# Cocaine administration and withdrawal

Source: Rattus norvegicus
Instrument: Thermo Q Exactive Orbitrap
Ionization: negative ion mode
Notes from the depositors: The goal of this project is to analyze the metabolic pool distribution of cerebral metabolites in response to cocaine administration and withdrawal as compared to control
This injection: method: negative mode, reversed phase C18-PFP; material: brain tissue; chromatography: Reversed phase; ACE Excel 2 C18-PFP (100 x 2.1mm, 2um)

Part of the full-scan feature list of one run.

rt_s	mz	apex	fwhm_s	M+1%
181	377.2	2.6e4	2	24
181	770.4	1.8e4	3	49
181	241.1	1.7e4	5	-
181	775.2	1.6e4	2	54
181	528.3	1.6e4	2	25
181	848.4	1.1e4	3	-
181	870.7	7.1e3	3	-
181	411.2	6.9e3	3	-
182	350.2	2.5e4	2	30
182	726.1	1.6e4	3	61
182	397.2	1.4e4	3	-
182	471.2	1.3e4	2	-
182	795.1	1.2e4	2	44
182	846.9	1.1e4	1	-
182	472.2	9.4e3	2	43
182	465.2	1.4e4	2	31
182	338.3	1.1e4	2	-
183	253.2	1.5e4	2	-
183	921.1	8.2e3	3	34
183	961.2	7.0e3	9	-
183	713.2	6.3e3	3	-
184	713.5	7.3e3	1	56
184	507.3	6.4e3	2	54
184	373.1	2.3e4	3	27
184	242.2	7.2e3	2	-
184	891.8	6.9e3	4	-
184	314.2	6.8e3	4	-
184	283.1	3.0e4	2	21
184	981.2	1.7e4	3	60
184	241.1	1.3e4	2	-
184	471.3	1.1e4	3	-
184	876.1	6.2e3	3	-
185	531.0	1.9e4	3	23
185	879.9	1.7e4	4	73
185	992.1	1.0e4	3	-
185	442.2	9.8e3	2	-
185	530.6	9.5e3	2	-
185	944.2	8.1e3	5	43
185	224.1	7.1e3	2	-
185	656.4	5.8e3	4	68
186	739.2	6.5e3	3	-
186	989.2	6.0e3	2	57
186	472.3	1.1e4	3	-
186	376.9	5.9e3	2	-
187	814.2	6.8e3	4	-
188	789.8	1.2e4	2	-
188	776.5	6.3e3	3	-
188	787.0	5.7e3	2	-
188	619.4	4.1e4	3	43
188	754.0	3.8e4	3	46
188	229.2	1.9e4	2	17
188	630.9	1.3e4	3	40
188	793.9	1.2e4	3	-
188	470.5	1.2e4	2	-
188	301.2	1.0e4	3	-
188	327.6	1.0e4	3	-
188	299.2	1.0e4	3	-
188	312.2	9.4e3	2	32
188	750.0	8.9e3	3	73
188	777.9	8.2e3	2	39
188	802.7	8.2e3	6	-
188	804.6	7.2e3	3	-
188	322.1	6.3e3	2	-
188	297.3	6.0e3	3	-
188	883.2	5.8e3	4	-
189	998.7	3.7e4	2	38
189	511.1	3.7e4	3	33
189	752.0	2.9e4	2	49
189	775.8	2.5e4	2	36
189	996.8	2.5e4	2	67
189	756.0	1.8e4	2	50
189	225.1	1.6e4	3	-
189	771.7	1.2e4	3	-
189	628.9	9.8e3	2	-
189	791.7	9.0e3	5	-
189	627.1	8.3e3	3	-
189	787.8	7.7e3	3	-
189	400.2	6.9e3	4	-
189	448.3	6.6e3	3	-
189	632.9	6.3e3	3	-
189	773.8	2.4e4	3	-
189	994.8	1.2e4	3	62
189	795.9	1.1e4	3	-
189	526.9	9.3e3	3	-
189	524.9	7.8e3	3	-
189	847.5	7.3e3	1	-
189	959.6	7.0e3	2	65
189	758.0	6.9e3	2	-
189	235.1	6.2e3	2	-
189	506.4	6.0e3	3	-
189	954.3	5.9e3	7	65
189	329.1	5.7e3	3	-
190	326.0	1.2e4	4	18
190	795.0	7.7e3	5	-
190	585.1	5.8e3	4	54
190	858.5	1.4e4	1	-
190	328.0	9.3e3	4	-
190	354.2	7.5e3	7	35
191	882.0	8.9e3	2	-
191	605.1	8.1e3	3	57
191	908.3	6.6e3	9	-
192	431.2	1.0e4	2	28
192	882.6	6.5e3	4	-
192	490.2	6.4e3	2	-
192	223.2	7.5e3	3	-
193	826.6	1.4e4	2	-
193	974.7	1.0e4	2	41
194	988.1	1.1e4	3	-
194	988.6	8.6e3	4	-
194	756.5	8.3e3	2	-
194	488.2	1.1e4	2	29
194	285.2	8.4e3	2	-
194	158.1	6.2e3	3	-
195	965.3	8.4e3	5	-
195	376.2	7.0e3	2	-
195	391.2	7.9e3	4	-
195	741.7	7.5e3	5	-
196	320.1	7.4e3	2	-
197	801.0	3.8e4	2	-
197	812.1	8.2e3	3	-
197	931.4	7.8e3	6	-
197	675.1	6.8e3	2	57
197	801.7	3.3e4	2	-
197	823.4	6.4e3	2	-
197	359.2	6.1e3	2	-
197	958.7	5.7e3	5	-
198	944.5	9.5e3	4	-
198	341.2	8.9e3	3	-
198	942.9	8.6e3	2	-
199	197.1	8.6e3	3	-
199	950.7	5.7e3	3	-
199	787.2	1.2e4	2	48
199	943.6	9.2e3	3	-
199	989.1	5.8e3	11	-
199	930.1	5.7e3	3	-
200	243.2	1.1e4	2	-
200	986.7	7.9e3	3	61
201	476.3	1.2e4	2	-
201	815.9	7.1e3	2	-
201	240.1	6.3e3	2	-
201	405.3	7.2e3	3	35
201	879.6	5.7e3	2	-
202	304.2	1.5e4	2	30
202	867.2	8.8e3	3	-
202	359.2	6.3e3	3	40
202	314.2	6.2e3	2	-
202	350.2	2.3e4	2	20
202	372.3	8.6e3	2	-
202	493.4	8.5e3	2	19
202	896.3	7.0e3	3	-
202	578.6	6.6e3	3	-
202	553.2	6.0e3	2	-
203	796.8	1.9e4	2	-
203	213.1	1.0e4	3	-
203	929.7	6.7e3	3	-
203	431.3	1.5e4	2	41
203	292.2	1.3e4	2	24
203	597.4	7.8e3	3	17
204	190.0	3.3e4	2	13
204	460.2	1.2e4	2	-
204	935.1	3.2e4	2	64
204	931.7	8.9e3	3	94
204	322.2	6.8e3	2	-
205	605.1	1.1e4	3	39
205	488.3	9.3e3	2	-
205	967.3	8.9e3	5	43
205	966.0	7.8e3	3	-
205	946.3	7.2e3	4	-
205	935.6	2.0e4	3	-
205	815.3	1.1e4	4	-
206	819.2	7.0e3	3	-
206	281.3	1.5e4	2	23
206	818.5	1.2e4	2	-
206	787.7	9.8e3	4	38
207	774.0	2.5e4	3	21
207	752.2	1.5e4	3	53
207	324.2	1.2e4	2	-
207	753.7	1.0e4	2	-
207	996.5	6.8e3	6	69
207	993.8	2.2e4	4	27
207	996.0	1.3e4	2	-
207	939.1	7.3e3	1	-
208	936.6	3.4e4	3	-
208	861.6	2.1e4	1	-
208	634.7	2.0e4	2	29
208	867.1	1.7e4	2	-
208	866.3	1.6e4	2	-
208	979.0	1.6e4	3	-
208	852.1	1.5e4	3	28
208	381.2	1.3e4	2	32
208	948.7	1.2e4	5	24
208	906.7	1.2e4	2	52
208	825.5	8.7e3	2	-
208	982.4	8.5e3	2	-
208	993.4	8.2e3	3	-
208	990.6	7.3e3	4	-
208	947.6	6.6e3	3	-
208	943.8	6.5e3	3	-
208	908.5	6.4e3	5	-
208	954.8	6.3e3	3	-
